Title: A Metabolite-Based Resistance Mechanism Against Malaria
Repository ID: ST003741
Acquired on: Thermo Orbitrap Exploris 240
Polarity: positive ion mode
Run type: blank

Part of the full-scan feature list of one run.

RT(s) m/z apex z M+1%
1 183.0988 1.3e4 - -
1 702.5345 1.3e4 - -
3 91.0057 1.1e4 - -
3 322.2220 1.6e4 - -
3 268.1037 1.0e4 - -
4 173.1282 1.3e4 - -
4 255.1951 1.0e4 - -
5 265.1643 1.4e4 - -
5 270.1544 1.2e4 - -
5 438.3418 1.2e4 - -
5 242.1747 1.0e4 - -
6 423.2744 1.1e4 - -
6 121.0872 1.0e4 - -
7 466.3732 1.0e4 - -
8 196.1329 1.4e4 - -
8 99.0551 1.3e4 - -
8 211.1689 1.2e4 - -
8 183.0778 1.0e4 - -
9 109.1010 1.6e4 - -
9 214.1435 1.3e4 - -
9 453.3247 1.3e4 - -
9 261.1304 1.2e4 - -
9 170.1285 1.0e4 - -
9 336.2010 9.9e3 - -
10 393.2970 1.6e4 - -
10 480.8358 1.4e4 - -
10 502.8491 1.3e4 - -
10 184.1329 1.3e4 - -
10 187.9840 1.3e4 - -
10 215.1751 1.2e4 - -
10 135.0802 1.1e4 - -
10 224.1278 1.1e4 - -
11 285.9081 2.5e4 - -
11 312.3257 1.3e4 - -
11 95.0602 1.2e4 - -
11 187.9810 1.2e4 - -
11 145.0970 1.1e4 - -
11 568.3862 1.1e4 - -
11 202.1435 1.1e4 - -
11 302.2322 1.0e4 - -
11 297.2419 1.0e4 - -
11 192.9759 9.8e3 - -
12 275.1099 1.7e4 - -
12 112.0177 1.4e4 - -
12 402.2329 1.4e4 - -
12 291.2525 1.0e4 - -
12 286.2009 9.7e3 - -
13 284.9105 3.7e4 - -
13 193.1432 1.5e4 - -
13 299.1822 1.3e4 - -
13 144.1017 1.3e4 - -
13 177.1122 1.1e4 - -
14 179.1176 1.4e4 - -
14 324.2011 1.1e4 - -
14 312.2529 1.1e4 - -
14 833.2395 1.1e4 - -
14 225.1594 1.0e4 - -
15 300.2277 1.2e4 - -
15 249.2057 1.1e4 - -
15 215.9830 1.8e4 - -
15 412.2899 1.1e4 - -
15 312.2294 1.1e4 - -
15 244.2268 9.9e3 - -
16 161.9693 1.3e4 - -
16 436.3990 1.3e4 - -
16 169.0969 9.9e3 - -
17 158.1173 1.3e4 - -
17 327.2009 1.2e4 - -
17 521.3356 1.1e4 - -
18 223.2166 1.1e4 - -
19 173.0782 2.7e4 - -
19 253.1643 1.6e4 - -
19 286.9056 1.5e4 - -
19 477.3094 9.8e3 - -
20 183.1489 1.4e4 - -
20 466.3731 1.2e4 - -
20 350.2168 1.2e4 - -
20 206.9136 1.1e4 - -
21 186.1486 1.4e4 - -
21 253.1279 1.2e4 - -
21 364.3052 1.1e4 - -
21 336.2012 1.1e4 - -
22 152.1068 1.3e4 - -
22 248.1430 1.2e4 - -
22 183.1013 1.2e4 - -
22 328.2127 1.1e4 - -
22 188.9573 9.7e3 - -
23 217.1043 2.2e4 - -
23 207.1588 1.5e4 - -
23 421.2903 1.3e4 - -
23 113.0707 1.2e4 - -
23 236.1642 1.2e4 - -
23 420.2587 1.0e4 - -
23 133.1050 1.0e4 - -
24 260.1260 1.7e4 - -
24 225.1595 1.3e4 - -
24 268.1038 1.0e4 - -
24 406.2430 9.8e3 - -
24 378.2481 9.7e3 - -
25 231.0836 1.4e4 - -
